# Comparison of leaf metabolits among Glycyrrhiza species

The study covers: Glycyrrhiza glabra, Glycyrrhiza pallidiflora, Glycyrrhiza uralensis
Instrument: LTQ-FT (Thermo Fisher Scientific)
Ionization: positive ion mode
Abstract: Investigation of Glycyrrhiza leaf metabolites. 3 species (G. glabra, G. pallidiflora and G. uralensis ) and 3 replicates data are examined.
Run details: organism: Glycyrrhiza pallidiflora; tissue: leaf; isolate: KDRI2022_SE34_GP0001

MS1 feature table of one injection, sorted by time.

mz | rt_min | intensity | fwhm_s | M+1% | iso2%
945.265 | 23.36 | 3.2e4 | 11 | 35 | -
716.277 | 23.36 | 1.9e4 | 9 | - | -
271.188 | 23.38 | 2.8e4 | 92 | - | -
575.107 | 23.38 | 2.1e4 | 6 | - | -
411.162 | 23.38 | 2.0e4 | 16 | - | -
456.244 | 23.41 | 6.3e4 | 9 | 20 | -
461.200 | 23.41 | 6.2e4 | 11 | 21 | -
439.218 | 23.41 | 5.9e4 | 10 | 14 | -
380.032 | 23.41 | 5.7e4 | 9 | 27 | -
439.158 | 23.41 | 3.8e4 | 14 | - | -
390.176 | 23.41 | 3.4e4 | 9 | - | -
349.183 | 23.41 | 2.4e4 | 9 | - | -
597.158 | 23.47 | 7.8e4 | 13 | 30 | -
528.121 | 23.47 | 3.7e4 | 10 | 53 | -
829.217 | 23.47 | 2.7e4 | 11 | 35 | -
598.176 | 23.47 | 2.1e4 | 16 | - | -
1005.250 | 23.50 | 4.2e4 | 11 | 48 | -
884.241 | 23.50 | 2.4e4 | 25 | - | -
308.002 | 23.53 | 5.1e4 | 11 | - | -
377.042 | 23.53 | 4.8e4 | 64 | - | -
335.060 | 23.53 | 4.3e4 | 21 | - | -
387.092 | 23.53 | 3.9e4 | 23 | - | -
456.119 | 23.53 | 3.4e4 | 6 | - | -
423.076 | 23.53 | 3.0e4 | 18 | 35 | -
386.160 | 23.53 | 2.5e4 | 9 | - | -
271.060 | 23.53 | 2.5e4 | 15 | - | -
405.176 | 23.53 | 2.4e4 | 15 | - | -
443.095 | 23.53 | 2.2e4 | 11 | - | -
307.103 | 23.53 | 2.2e4 | 16 | - | -
311.995 | 23.53 | 2.1e4 | 23 | - | -
528.103 | 23.53 | 1.9e4 | 19 | 69 | -
371.168 | 23.53 | 1.9e4 | 16 | - | -
611.161 | 23.57 | 7.4e4 | 13 | 37 | -
380.032 | 23.57 | 6.4e4 | 12 | - | -
423.186 | 23.57 | 5.8e4 | 13 | - | -
404.119 | 23.57 | 5.1e4 | 25 | 23 | -
455.102 | 23.57 | 4.8e4 | 7 | - | -
379.039 | 23.57 | 3.2e4 | 14 | - | -
445.155 | 23.57 | 3.2e4 | 13 | - | -
445.163 | 23.57 | 2.7e4 | 13 | - | -
440.200 | 23.57 | 2.3e4 | 11 | - | -
795.160 | 23.57 | 2.0e4 | 18 | - | -
409.074 | 23.60 | 6.6e4 | 23 | - | -
216.564 | 23.60 | 2.2e4 | 7 | - | -
803.225 | 23.60 | 1.8e4 | 13 | - | -
879.167 | 23.63 | 2.1e4 | 19 | - | -
335.562 | 23.63 | 1.9e4 | 23 | - | -
433.141 | 23.65 | 4.0e4 | 10 | 17 | 37
455.111 | 23.65 | 3.3e4 | 14 | - | -
371.168 | 23.65 | 2.1e4 | 8 | - | -
455.102 | 23.68 | 6.3e4 | 7 | 19 | -
889.197 | 23.68 | 5.6e4 | 25 | 70 | 29
663.137 | 23.68 | 3.4e4 | 21 | 66 | -
669.113 | 23.68 | 3.4e4 | 23 | - | -
216.564 | 23.68 | 2.6e4 | 12 | - | -
433.594 | 23.68 | 2.6e4 | 18 | 59 | -
443.095 | 23.68 | 2.4e4 | 14 | - | -
433.608 | 23.68 | 2.0e4 | 25 | 71 | -
216.568 | 23.68 | 1.9e4 | 7 | - | -
681.135 | 23.68 | 1.9e4 | 12 | - | -
867.165 | 23.71 | 9.8e4 | 27 | 51 | 16
308.002 | 23.71 | 5.0e4 | 10 | - | -
410.078 | 23.71 | 1.9e4 | 21 | - | -
411.163 | 23.74 | 4.6e4 | 8 | - | -
406.207 | 23.74 | 3.6e4 | 8 | - | -
373.104 | 23.76 | 3.2e4 | 13 | - | -
521.113 | 23.76 | 2.3e4 | 12 | - | -
311.995 | 23.79 | 1.8e4 | 19 | - | -
406.207 | 23.83 | 5.7e4 | 9 | 33 | -
423.186 | 23.83 | 5.6e4 | 8 | - | -
1157.284 | 23.83 | 3.8e4 | 32 | 27 | -
1172.304 | 23.83 | 3.4e4 | 32 | - | -
441.216 | 23.86 | 3.3e4 | 8 | - | -
307.102 | 23.86 | 2.9e4 | 6 | - | -
398.202 | 23.86 | 2.4e4 | 9 | - | -
445.175 | 23.86 | 2.2e4 | 15 | - | -
423.186 | 23.89 | 8.8e4 | 9 | - | -
380.032 | 23.89 | 7.4e4 | 31 | - | -
309.998 | 23.89 | 5.9e4 | 78 | 14 | -
445.155 | 23.89 | 4.7e4 | 14 | 19 | -
405.176 | 23.89 | 3.9e4 | 14 | 19 | -
440.200 | 23.89 | 3.5e4 | 14 | - | -
779.186 | 23.89 | 3.3e4 | 11 | - | -
378.600 | 23.89 | 3.2e4 | 9 | - | -
779.161 | 23.89 | 2.6e4 | 11 | 29 | -
378.608 | 23.89 | 2.5e4 | 16 | - | -
565.156 | 23.94 | 6.4e4 | 21 | 25 | -
420.187 | 23.94 | 5.3e4 | 11 | - | -
403.158 | 23.94 | 3.8e4 | 13 | - | -
357.082 | 23.94 | 3.1e4 | 16 | - | -
425.142 | 23.94 | 2.4e4 | 13 | - | -
1027.328 | 23.94 | 1.9e4 | 11 | - | -
611.161 | 23.98 | 7.0e4 | 11 | 27 | -
583.143 | 23.98 | 4.6e4 | 25 | 19 | -
292.089 | 23.98 | 2.9e4 | 7 | - | -
538.196 | 23.98 | 2.9e4 | 13 | - | -
439.085 | 23.98 | 2.1e4 | 22 | - | -
605.148 | 24.02 | 1.0e5 | 25 | 22 | -
374.108 | 24.02 | 5.2e4 | 18 | - | -
605.124 | 24.02 | 1.8e4 | 23 | - | -
633.144 | 24.02 | 1.8e4 | 10 | - | -
583.157 | 24.05 | 3.3e4 | 25 | - | -
1173.308 | 24.05 | 2.3e4 | 32 | 53 | -
707.253 | 24.08 | 2.6e4 | 10 | - | -
461.200 | 24.08 | 2.2e4 | 8 | - | -
291.134 | 24.12 | 3.4e4 | 9 | - | -
702.297 | 24.12 | 2.6e4 | 10 | - | -
291.084 | 24.15 | 8.0e4 | 18 | - | -
455.099 | 24.15 | 3.3e4 | 12 | 51 | -
600.139 | 24.15 | 2.6e4 | 12 | 91 | -
351.086 | 24.15 | 2.2e4 | 11 | - | -
292.090 | 24.18 | 7.4e4 | 15 | - | -
409.110 | 24.18 | 3.9e4 | 5 | 35 | -
404.155 | 24.18 | 3.1e4 | 5 | - | -
411.162 | 24.20 | 3.8e4 | 8 | - | -
889.196 | 24.20 | 2.0e4 | 18 | - | -
406.207 | 24.23 | 5.9e4 | 8 | - | -
647.161 | 24.23 | 5.5e4 | 21 | - | -
373.184 | 24.23 | 3.1e4 | 12 | - | -
713.156 | 24.25 | 6.9e4 | 10 | 24 | -
374.108 | 24.25 | 6.8e4 | 17 | 13 | -
619.203 | 24.25 | 6.6e4 | 10 | 22 | -
346.150 | 24.25 | 6.1e4 | 5 | - | -
409.111 | 24.25 | 5.5e4 | 8 | 25 | -
404.155 | 24.25 | 3.3e4 | 8 | - | -
679.260 | 24.25 | 2.8e4 | 12 | 45 | -
271.188 | 24.25 | 2.7e4 | 44 | - | -
735.139 | 24.27 | 3.7e4 | 17 | 39 | -
765.185 | 24.27 | 2.9e4 | 8 | 32 | -
329.123 | 24.27 | 2.4e4 | 7 | - | -
737.228 | 24.27 | 2.2e4 | 11 | - | -
352.108 | 24.27 | 2.1e4 | 7 | - | -
351.102 | 24.29 | 2.0e4 | 11 | - | -
346.150 | 24.32 | 7.4e4 | 8 | 18 | -
868.218 | 24.32 | 7.2e4 | 24 | 23 | -
707.180 | 24.32 | 5.7e4 | 11 | 29 | -
329.123 | 24.32 | 3.8e4 | 8 | - | -
679.221 | 24.32 | 3.2e4 | 10 | 31 | -
331.102 | 24.32 | 3.1e4 | 6 | - | -
657.239 | 24.32 | 2.3e4 | 10 | - | -
469.354 | 24.32 | 1.9e4 | 27 | - | -
674.266 | 24.32 | 1.8e4 | 7 | - | -
311.995 | 24.32 | 1.8e4 | 20 | - | -
380.032 | 24.34 | 6.2e4 | 22 | - | -
867.198 | 24.34 | 4.6e4 | 18 | 66 | -
702.225 | 24.34 | 3.1e4 | 12 | - | -
351.097 | 24.34 | 2.6e4 | 11 | 19 | -
739.279 | 24.34 | 2.6e4 | 10 | - | -
407.211 | 24.34 | 2.4e4 | 10 | - | -
937.398 | 24.34 | 2.2e4 | 11 | - | -
867.165 | 24.36 | 3.3e4 | 24 | 53 | -
411.151 | 24.36 | 3.1e4 | 13 | - | -
331.103 | 24.39 | 4.2e4 | 9 | - | -
767.238 | 24.39 | 2.9e4 | 13 | 36 | -
406.196 | 24.39 | 2.7e4 | 11 | - | -
369.152 | 24.41 | 2.0e4 | 11 | - | -
459.223 | 24.43 | 4.8e4 | 12 | 28 | -
517.226 | 24.43 | 4.4e4 | 11 | 26 | -
384.223 | 24.43 | 2.2e4 | 11 | - | -
475.179 | 24.46 | 7.7e4 | 14 | 25 | -
420.185 | 24.46 | 7.1e4 | 5 | - | -
379.064 | 24.46 | 6.2e4 | 47 | 16 | -
374.108 | 24.46 | 5.7e4 | 16 | - | -
495.244 | 24.46 | 3.8e4 | 13 | 26 | -
425.140 | 24.46 | 3.5e4 | 15 | - | -
470.223 | 24.49 | 1.0e5 | 11 | 16 | -
781.218 | 24.52 | 3.0e4 | 8 | - | -
776.262 | 24.52 | 3.0e4 | 9 | - | -
469.171 | 24.52 | 3.0e4 | 14 | - | -
378.600 | 24.55 | 6.7e4 | 10 | 38 | -
420.175 | 24.55 | 4.6e4 | 14 | - | -
822.340 | 24.55 | 4.0e4 | 12 | - | -
378.610 | 24.55 | 3.9e4 | 10 | - | -
378.606 | 24.55 | 3.8e4 | 10 | - | -
425.130 | 24.55 | 3.6e4 | 10 | - | -
827.295 | 24.55 | 3.4e4 | 10 | 62 | -
599.163 | 24.55 | 2.6e4 | 10 | - | -
1181.354 | 24.55 | 2.4e4 | 8 | - | -
378.614 | 24.55 | 2.1e4 | 12 | - | -
252.402 | 24.55 | 2.0e4 | 10 | - | -
779.186 | 24.59 | 6.1e4 | 14 | 35 | 17
779.162 | 24.59 | 5.4e4 | 10 | 39 | 20
418.600 | 24.59 | 4.6e4 | 10 | - | -
697.198 | 24.62 | 4.7e4 | 12 | 33 | -
412.218 | 24.62 | 3.5e4 | 10 | - | -
417.173 | 24.66 | 2.9e4 | 8 | - | -
439.218 | 24.66 | 2.8e4 | 6 | - | -
393.079 | 24.69 | 2.4e4 | 7 | - | -
374.145 | 24.72 | 9.8e4 | 17 | 13 | -
406.207 | 24.72 | 4.5e4 | 7 | - | -
411.199 | 24.72 | 2.2e4 | 9 | 36 | -
1155.277 | 24.72 | 2.0e4 | 24 | - | -
633.143 | 24.75 | 7.4e4 | 13 | 21 | -
379.100 | 24.75 | 7.3e4 | 15 | 15 | -
595.166 | 24.75 | 3.5e4 | 13 | 35 | -
611.136 | 24.75 | 3.0e4 | 13 | 42 | -
388.124 | 24.75 | 2.0e4 | 9 | - | -
380.032 | 24.78 | 7.3e4 | 15 | - | -
641.172 | 24.78 | 4.1e4 | 11 | - | -
810.400 | 24.78 | 3.4e4 | 46 | - | -
271.188 | 24.78 | 2.9e4 | 44 | - | -
593.166 | 24.78 | 2.5e4 | 17 | 50 | -
373.183 | 24.78 | 2.2e4 | 11 | - | -
787.189 | 24.81 | 7.1e4 | 11 | 34 | -
809.212 | 24.81 | 6.9e4 | 11 | 46 | 18
654.297 | 24.81 | 4.8e4 | 11 | 27 | -
659.253 | 24.81 | 3.8e4 | 11 | - | -
393.079 | 24.81 | 2.5e4 | 13 | - | -
613.176 | 24.81 | 2.2e4 | 13 | - | -
406.244 | 24.81 | 2.0e4 | 15 | - | -
411.199 | 24.81 | 2.0e4 | 9 | - | -
407.211 | 24.85 | 3.4e4 | 12 | - | -
412.166 | 24.85 | 2.3e4 | 12 | - | -
388.124 | 24.85 | 2.0e4 | 10 | - | -
579.150 | 24.95 | 7.0e4 | 19 | 29 | -
393.210 | 24.97 | 2.1e4 | 5 | - | -
589.153 | 25.00 | 3.8e4 | 15 | 24 | -
567.171 | 25.03 | 8.7e4 | 17 | - | -
578.227 | 25.03 | 7.7e4 | 19 | 32 | -
813.210 | 25.03 | 2.5e4 | 8 | - | -
809.212 | 25.06 | 8.5e4 | 11 | 51 | -
733.205 | 25.06 | 2.5e4 | 10 | - | -
809.196 | 25.06 | 2.2e4 | 8 | 49 | -
809.169 | 25.06 | 2.1e4 | 10 | 46 | -
433.605 | 25.06 | 1.9e4 | 11 | - | -
235.181 | 25.08 | 9.6e4 | 10 | 21 | -
787.215 | 25.08 | 8.7e4 | 11 | 36 | -
343.137 | 25.08 | 4.0e4 | 11 | - | -
607.179 | 25.08 | 3.6e4 | 6 | - | -
393.604 | 25.08 | 2.8e4 | 6 | - | -
338.181 | 25.08 | 2.5e4 | 11 | - | -
378.026 | 25.11 | 4.4e4 | 388 | - | -
1197.386 | 25.11 | 3.8e4 | 8 | 63 | -
977.328 | 25.11 | 2.2e4 | 9 | - | -
709.329 | 25.11 | 2.2e4 | 9 | - | -
1005.005 | 25.11 | 1.8e4 | 13 | - | -
731.310 | 25.13 | 2.6e4 | 9 | - | -
408.154 | 25.15 | 9.7e4 | 10 | 34 | -
997.456 | 25.15 | 4.6e4 | 14 | 54 | -
397.180 | 25.15 | 3.8e4 | 10 | - | -
990.416 | 25.15 | 2.5e4 | 6 | - | -
815.285 | 25.15 | 2.2e4 | 13 | 41 | -
389.170 | 25.15 | 1.9e4 | 15 | - | -
602.241 | 25.18 | 8.3e4 | 10 | 63 | -
380.032 | 25.18 | 7.0e4 | 21 | - | -
759.344 | 25.18 | 6.2e4 | 10 | 48 | -
205.578 | 25.18 | 5.3e4 | 14 | - | -
397.179 | 25.18 | 4.2e4 | 8 | - | -
397.191 | 25.18 | 3.7e4 | 10 | 43 | -
203.101 | 25.18 | 3.6e4 | 13 | - | -
776.298 | 25.18 | 3.3e4 | 11 | - | -
1187.510 | 25.18 | 3.1e4 | 7 | - | -
399.657 | 25.18 | 3.0e4 | 11 | 57 | -
831.275 | 25.18 | 2.7e4 | 10 | - | -
815.258 | 25.18 | 2.4e4 | 14 | 77 | -
473.133 | 25.18 | 2.4e4 | 19 | - | -
821.320 | 25.18 | 2.0e4 | 13 | - | -
205.580 | 25.18 | 2.0e4 | 14 | - | -
227.124 | 25.20 | 5.4e4 | 14 | 14 | -
227.126 | 25.20 | 4.6e4 | 11 | 23 | -
298.085 | 25.20 | 3.7e4 | 10 | - | -
777.314 | 25.20 | 3.7e4 | 11 | 45 | -
551.234 | 25.20 | 3.4e4 | 11 | - | -
781.254 | 25.20 | 2.6e4 | 13 | - | -
399.669 | 25.20 | 2.6e4 | 8 | - | -
1005.256 | 25.20 | 2.5e4 | 8 | 48 | -
205.582 | 25.20 | 2.5e4 | 16 | - | -
389.186 | 25.20 | 1.9e4 | 13 | - | -
399.665 | 25.20 | 1.9e4 | 10 | - | -
778.345 | 25.20 | 1.9e4 | 10 | - | -
615.302 | 25.20 | 1.8e4 | 10 | - | -
297.577 | 25.22 | 5.8e4 | 10 | - | -
1189.325 | 25.22 | 5.8e4 | 10 | 64 | -
1211.307 | 25.22 | 5.4e4 | 10 | 45 | -
297.583 | 25.22 | 4.8e4 | 11 | 40 | -
577.155 | 25.22 | 3.8e4 | 10 | - | -
761.251 | 25.22 | 3.3e4 | 12 | - | -
797.248 | 25.22 | 2.6e4 | 8 | - | -
397.188 | 25.22 | 2.5e4 | 10 | 64 | -
340.160 | 25.22 | 2.2e4 | 13 | - | -
427.128 | 25.22 | 1.9e4 | 4 | - | -
235.181 | 25.25 | 1.0e5 | 6 | - | -
596.160 | 25.25 | 8.1e4 | 12 | - | -
297.581 | 25.25 | 2.8e4 | 11 | - | -
728.334 | 25.25 | 2.1e4 | 20 | - | -
380.032 | 25.27 | 6.8e4 | 13 | - | -
298.078 | 25.27 | 3.9e4 | 13 | - | -
733.290 | 25.27 | 3.2e4 | 18 | - | -
297.586 | 25.27 | 2.5e4 | 12 | - | -
345.116 | 25.27 | 2.4e4 | 10 | - | -
469.354 | 25.27 | 2.2e4 | 46 | - | -
771.366 | 25.29 | 8.1e4 | 10 | 38 | -
789.382 | 25.29 | 3.6e4 | 9 | - | -
722.345 | 25.29 | 2.2e4 | 11 | - | -
1003.234 | 25.29 | 2.0e4 | 6 | - | -
999.333 | 25.32 | 5.8e4 | 12 | 59 | -
793.306 | 25.32 | 4.2e4 | 8 | 37 | -
596.252 | 25.32 | 3.1e4 | 7 | - | -
771.326 | 25.32 | 2.4e4 | 8 | - | -
539.598 | 25.32 | 1.8e4 | 21 | - | -
405.169 | 25.35 | 6.7e4 | 11 | - | -
813.210 | 25.35 | 4.2e4 | 10 | - | -
991.466 | 25.35 | 3.7e4 | 10 | 44 | -
765.361 | 25.35 | 3.5e4 | 9 | - | -
391.191 | 25.35 | 3.4e4 | 9 | - | -
295.102 | 25.35 | 3.2e4 | 7 | - | -
793.331 | 25.35 | 3.1e4 | 10 | - | -
727.300 | 25.35 | 3.1e4 | 11 | - | -
677.287 | 25.35 | 3.0e4 | 9 | - | -
1164.586 | 25.35 | 2.9e4 | 6 | - | -
639.347 | 25.35 | 2.7e4 | 7 | - | -
200.106 | 25.35 | 2.3e4 | 10 | - | -
371.098 | 25.35 | 2.1e4 | 14 | - | -
705.318 | 25.35 | 2.0e4 | 9 | - | -
787.342 | 25.38 | 8.5e4 | 9 | 61 | 25
593.257 | 25.38 | 7.4e4 | 7 | 61 | -
770.309 | 25.38 | 6.1e4 | 10 | 56 | -
775.265 | 25.38 | 6.1e4 | 11 | 41 | -
765.337 | 25.38 | 4.7e4 | 9 | 30 | -
1169.541 | 25.38 | 3.0e4 | 7 | - | -
202.584 | 25.38 | 2.5e4 | 7 | - | -
383.181 | 25.38 | 2.4e4 | 10 | - | -
791.218 | 25.38 | 2.2e4 | 13 | - | -
770.294 | 25.38 | 2.1e4 | 9 | - | -
383.196 | 25.38 | 2.0e4 | 9 | - | -
404.118 | 25.38 | 1.9e4 | 16 | - | -
786.304 | 25.42 | 8.2e4 | 10 | - | -
791.259 | 25.42 | 7.0e4 | 11 | 29 | -
696.290 | 25.42 | 4.0e4 | 7 | - | -
409.074 | 25.42 | 3.9e4 | 10 | - | -
405.179 | 25.42 | 3.4e4 | 9 | - | -
467.144 | 25.42 | 2.8e4 | 8 | - | -
786.263 | 25.42 | 2.4e4 | 10 | - | -
388.124 | 25.42 | 2.2e4 | 20 | - | -
625.276 | 25.42 | 2.2e4 | 54 | - | -
393.079 | 25.42 | 2.2e4 | 17 | - | -
202.584 | 25.42 | 1.9e4 | 13 | - | -
376.035 | 25.44 | 4.3e4 | 117 | 21 | -
387.092 | 25.44 | 3.9e4 | 11 | - | -
847.358 | 25.44 | 2.8e4 | 7 | - | -
985.318 | 25.44 | 2.4e4 | 8 | - | -
1118.723 | 25.44 | 2.4e4 | 82 | - | -
409.074 | 25.46 | 5.7e4 | 10 | 22 | -
413.178 | 25.46 | 2.0e4 | 6 | - | -
380.032 | 25.49 | 6.0e4 | 10 | - | -
404.119 | 25.49 | 4.1e4 | 19 | 27 | -
290.569 | 25.49 | 3.4e4 | 7 | - | -
311.995 | 25.49 | 2.1e4 | 7 | - | -
413.178 | 25.51 | 2.5e4 | 6 | - | -
989.220 | 25.51 | 1.9e4 | 14 | 63 | -
465.173 | 25.53 | 2.6e4 | 11 | - | -
390.176 | 25.53 | 2.5e4 | 4 | - | -
1155.277 | 25.53 | 1.9e4 | 29 | - | -
235.181 | 25.56 | 8.6e4 | 6 | - | -
495.244 | 25.56 | 7.8e4 | 13 | 25 | -
377.042 | 25.56 | 3.8e4 | 7 | - | -
482.260 | 25.56 | 1.8e4 | 9 | - | -
1183.276 | 25.58 | 4.0e4 | 13 | 45 | -
517.226 | 25.58 | 2.7e4 | 13 | 43 | -
343.137 | 25.58 | 2.4e4 | 11 | - | -
563.140 | 25.58 | 2.1e4 | 16 | - | -
290.569 | 25.60 | 8.2e4 | 14 | - | -
409.111 | 25.60 | 6.1e4 | 6 | - | -
603.108 | 25.60 | 3.3e4 | 15 | 19 | -
290.575 | 25.63 | 8.3e4 | 16 | - | -
406.243 | 25.63 | 7.7e4 | 7 | 11 | -
1161.293 | 25.63 | 5.2e4 | 11 | 64 | 29
290.578 | 25.63 | 4.0e4 | 16 | 26 | -
451.124 | 25.63 | 3.7e4 | 9 | - | -
603.123 | 25.63 | 2.1e4 | 11 | - | -
838.385 | 25.65 | 3.9e4 | 9 | 30 | -
411.187 | 25.65 | 3.4e4 | 6 | 28 | -
464.177 | 25.68 | 5.8e4 | 10 | - | -
989.255 | 25.68 | 1.8e4 | 12 | - | -
799.410 | 25.70 | 7.2e4 | 9 | 36 | -
469.132 | 25.70 | 7.0e4 | 10 | 18 | -
380.032 | 25.70 | 5.7e4 | 13 | - | -
406.232 | 25.70 | 5.1e4 | 11 | 22 | -
389.217 | 25.70 | 4.8e4 | 7 | 34 | -
409.074 | 25.70 | 2.8e4 | 10 | - | -
777.427 | 25.70 | 2.6e4 | 9 | - | -
433.168 | 25.70 | 2.5e4 | 9 | - | -
271.188 | 25.70 | 2.3e4 | 14 | - | -
428.213 | 25.70 | 2.2e4 | 8 | - | -
209.154 | 25.70 | 2.0e4 | 7 | - | -
409.111 | 25.73 | 8.7e4 | 11 | 26 | -
794.455 | 25.73 | 6.6e4 | 9 | 39 | -
797.322 | 25.73 | 4.3e4 | 9 | 50 | 10
792.366 | 25.73 | 3.1e4 | 9 | 43 | -
411.195 | 25.73 | 2.9e4 | 13 | - | -
473.170 | 25.73 | 2.6e4 | 10 | - | -
898.466 | 25.73 | 2.3e4 | 9 | - | -
439.085 | 25.73 | 2.1e4 | 27 | - | -
404.144 | 25.73 | 2.0e4 | 16 | - | -
510.255 | 25.76 | 7.1e4 | 11 | 20 | -
515.210 | 25.76 | 4.7e4 | 17 | 23 | -
475.218 | 25.76 | 2.2e4 | 11 | - | -
512.270 | 25.80 | 1.9e4 | 9 | - | -
466.176 | 25.82 | 3.8e4 | 6 | - | -
403.196 | 25.82 | 2.8e4 | 11 | - | -
